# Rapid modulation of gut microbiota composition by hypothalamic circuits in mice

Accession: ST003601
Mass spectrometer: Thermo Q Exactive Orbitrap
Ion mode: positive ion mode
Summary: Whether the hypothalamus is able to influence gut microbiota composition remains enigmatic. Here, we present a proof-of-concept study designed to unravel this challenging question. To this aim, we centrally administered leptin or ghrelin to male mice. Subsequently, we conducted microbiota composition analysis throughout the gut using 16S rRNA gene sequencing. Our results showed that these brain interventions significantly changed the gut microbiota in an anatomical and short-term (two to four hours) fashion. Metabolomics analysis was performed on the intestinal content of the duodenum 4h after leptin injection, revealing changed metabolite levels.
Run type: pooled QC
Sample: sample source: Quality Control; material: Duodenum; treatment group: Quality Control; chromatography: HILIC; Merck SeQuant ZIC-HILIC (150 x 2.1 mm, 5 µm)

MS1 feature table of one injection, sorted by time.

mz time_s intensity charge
144.982 941 1.6e6 -
81.045 944 1.6e7 1
100.076 944 2.0e6 -
151.035 944 1.3e6 1
83.060 950 4.8e7 -
64.016 950 2.7e6 -
90.055 953 6.1e6 -
132.102 953 3.7e6 -
105.042 953 2.8e6 -
122.084 953 1.7e6 -
139.119 953 1.3e6 -
76.039 953 1.3e6 -
83.060 966 4.7e7 -
64.016 966 2.8e6 -
74.096 966 2.3e6 -
83.060 970 4.4e7 -
165.088 973 2.7e7 -
156.077 973 1.7e7 1
118.079 973 2.3e6 -
187.070 973 1.4e6 -
164.085 973 1.2e6 -
122.084 986 1.3e6 -
76.039 986 1.1e6 -
100.076 989 2.1e6 -
151.061 989 1.1e6 -
185.127 992 3.0e7 -
175.119 992 2.2e7 1
64.016 992 2.9e6 -
184.124 992 1.2e6 -
83.060 995 5.8e7 1
90.092 1005 1.6e6 -
81.045 1008 1.2e7 -
83.060 1012 5.1e7 -
74.096 1012 2.3e6 -
81.045 1015 1.4e7 -
100.076 1015 2.1e6 -
155.127 1018 1.7e7 -
147.113 1018 1.1e7 1
130.086 1018 2.1e6 1
137.103 1018 2.0e6 -
179.128 1018 1.0e6 2
64.016 1028 2.6e6 -
84.064 1028 2.3e6 -
100.076 1034 2.1e6 -
90.055 1044 2.1e6 -
81.045 1050 1.4e7 1
95.060 1050 4.9e6 -
74.096 1050 2.6e6 -
144.982 1050 1.6e6 -
116.071 1050 1.0e6 -
83.060 1054 4.3e7 -
64.016 1054 2.6e6 -
100.076 1073 1.8e6 -
74.096 1083 2.7e6 -
64.016 1083 2.7e6 -
130.159 1083 1.0e6 -
74.096 1092 2.6e6 -
81.045 1096 1.3e7 -
88.076 1096 1.0e6 -
130.159 1096 1.0e6 -
83.060 1102 4.5e7 -
90.091 1102 2.0e6 -
81.045 1115 1.2e7 -
64.016 1115 2.2e6 -
116.071 1115 1.4e6 -
118.086 1115 1.3e6 -
76.039 1115 1.2e6 -
122.084 1115 1.1e6 -
130.159 1115 1.1e6 -
74.097 1121 2.4e6 -
100.076 1131 2.2e6 -
64.016 1134 2.6e6 -
105.042 1134 2.5e6 -
84.064 1134 2.2e6 -
74.096 1137 2.8e6 -
132.102 1137 1.7e6 -
88.076 1137 1.0e6 -
83.060 1150 3.5e7 -
144.982 1150 1.6e6 -
130.159 1150 1.2e6 -
88.076 1150 1.1e6 1
90.055 1157 1.3e6 -
83.060 1160 3.7e7 1
74.096 1166 3.2e6 1
132.102 1166 1.4e6 -
90.055 1169 1.5e6 -
90.091 1186 2.0e6 -
88.076 1186 1.1e6 -
84.064 1192 2.1e6 -
64.016 1195 2.4e6 -
112.087 1205 1.8e6 1
83.060 1214 4.2e7 1
74.096 1214 2.7e6 -
90.091 1214 2.5e6 1
95.060 1230 4.2e6 -
144.982 1230 1.4e6 -
132.102 1230 1.2e6 -
130.159 1230 9.9e5 -
167.013 1234 2.8e6 1
74.096 1234 2.5e6 -
83.060 1240 3.9e7 -
105.042 1240 2.4e6 -
81.045 1250 9.6e6 -
132.102 1256 3.7e6 -
90.055 1256 1.3e6 -
139.119 1256 1.2e6 -
90.091 1259 1.8e6 -
130.159 1259 1.0e6 -
83.060 1263 3.6e7 -
74.096 1263 2.6e6 -
81.045 1266 1.1e7 1
95.060 1275 4.0e6 -
81.045 1288 1.2e7 1
64.016 1288 2.1e6 -
74.097 1301 2.4e6 -
90.091 1314 1.8e6 -
95.060 1317 4.1e6 -
74.096 1317 2.9e6 -
144.982 1317 1.5e6 -
83.060 1320 4.0e7 1
100.076 1320 2.6e6 -
105.042 1320 2.3e6 -
88.076 1320 1.1e6 -
81.045 1324 1.2e7 1
90.091 1327 1.9e6 -
130.159 1327 1.1e6 -
95.060 1362 4.3e6 -
83.060 1365 3.9e7 1
81.045 1365 1.2e7 1
105.042 1365 2.2e6 -
88.076 1365 1.0e6 -
132.102 1378 1.8e6 -
90.055 1381 1.1e6 -
83.060 1388 3.5e7 -
90.091 1388 1.8e6 -
83.060 1404 3.9e7 1
64.016 1404 2.1e6 -
83.060 1407 3.8e7 1
90.091 1426 2.0e6 -
184.985 1426 1.0e6 -
144.982 1436 1.5e6 -
74.096 1439 2.7e6 -
64.016 1439 2.1e6 -
130.159 1439 1.1e6 -
132.102 1452 1.1e6 -
90.055 1452 1.0e6 -
81.045 1458 1.1e7 -
83.060 1471 4.3e7 1
74.096 1484 2.8e6 -
105.042 1484 2.5e6 -
130.159 1484 1.1e6 -
88.076 1484 9.9e5 -
83.060 1487 4.2e7 -
81.045 1500 1.1e7 -
130.159 1507 9.9e5 -
84.064 1510 2.4e6 -
64.016 1526 1.9e6 -
81.045 1532 1.5e7 1
105.042 1539 2.4e6 -
74.096 1539 1.9e6 -
64.016 1549 2.2e6 -
83.060 1552 5.3e7 -
114.066 1552 6.0e6 -
105.042 1552 2.8e6 -
132.102 1552 1.3e6 -
64.016 1555 2.5e6 -
100.076 1555 2.1e6 -
144.982 1555 1.7e6 -
81.045 1561 1.6e7 1
64.016 1568 2.3e6 -
83.060 1587 5.0e7 -
81.045 1597 1.6e7 1
83.060 1600 5.9e7 -
107.967 1603 1.5e6 -
81.045 1606 1.8e7 1
151.061 1609 1.2e6 -
95.060 1619 7.6e6 -
84.064 1619 3.3e6 -
105.042 1619 2.8e6 -
64.016 1619 2.5e6 -
83.060 1625 6.4e7 1
81.045 1635 1.8e7 -
84.064 1635 3.2e6 -
83.060 1648 6.0e7 -
81.045 1654 1.9e7 -
95.060 1654 7.8e6 -
105.042 1654 2.5e6 -
107.967 1654 1.2e6 -
83.060 1657 6.9e7 -
64.016 1657 2.4e6 -
114.066 1661 5.9e6 -
83.060 1664 8.4e7 -
95.060 1664 8.0e6 -
182.985 1664 1.4e6 -
81.045 1677 1.9e7 1
114.066 1677 5.5e6 -
83.060 1680 8.4e7 1
84.081 1686 1.7e6 -
130.086 1689 1.4e6 -
114.066 1699 5.3e6 -
84.081 1699 2.2e6 -
83.060 1702 1.0e8 1
132.102 1702 1.0e6 -
105.042 1709 1.6e6 -
95.060 1712 8.0e6 -
84.081 1712 2.6e6 -
144.982 1712 2.0e6 -
64.016 1712 1.5e6 -
130.086 1715 1.6e6 -
81.045 1718 1.9e7 1
83.060 1725 1.1e8 -
83.060 1734 1.1e8 -
83.060 1744 1.2e8 1
84.057 1744 1.1e6 -
116.071 1744 1.0e6 -
84.081 1747 3.3e6 -
130.086 1747 1.8e6 -
105.042 1747 1.4e6 -
102.091 1747 1.0e6 1
83.060 1750 1.2e8 1
84.057 1750 9.9e5 -
84.081 1760 3.2e6 1
81.045 1763 1.6e7 -
105.042 1763 1.2e6 -
83.060 1770 8.9e7 1
81.045 1770 1.5e7 -
83.060 1786 6.4e7 1
105.042 1786 1.0e6 -
81.045 1789 1.6e7 -
95.060 1789 7.3e6 -
116.071 1789 1.1e6 -
130.086 1805 2.2e6 -
116.071 1808 1.0e6 -
83.060 1818 4.8e7 -
114.066 1831 3.7e6 -
132.102 1831 1.1e6 -
84.064 1834 2.8e6 -
116.071 1834 1.1e6 -
83.060 1850 5.7e7 -
105.042 1850 1.1e6 -
130.086 1860 2.4e6 -
132.102 1860 1.2e6 -
88.039 1860 9.9e5 -
81.045 1863 1.4e7 -
84.064 1863 2.7e6 -
84.081 1863 1.2e6 -
84.064 1882 2.7e6 -
90.055 1886 9.9e5 -
130.086 1889 2.4e6 -
116.071 1889 1.2e6 -
83.060 1892 5.3e7 1
84.081 1898 1.1e6 -
81.045 1915 1.6e7 1
114.066 1915 3.3e6 -
84.081 1915 1.3e6 -
116.071 1915 1.2e6 -
130.086 1931 2.5e6 -
132.102 1947 1.3e6 -
84.081 1947 1.2e6 -
81.045 1950 1.6e7 -
83.060 1960 5.7e7 1
116.071 1963 1.2e6 -
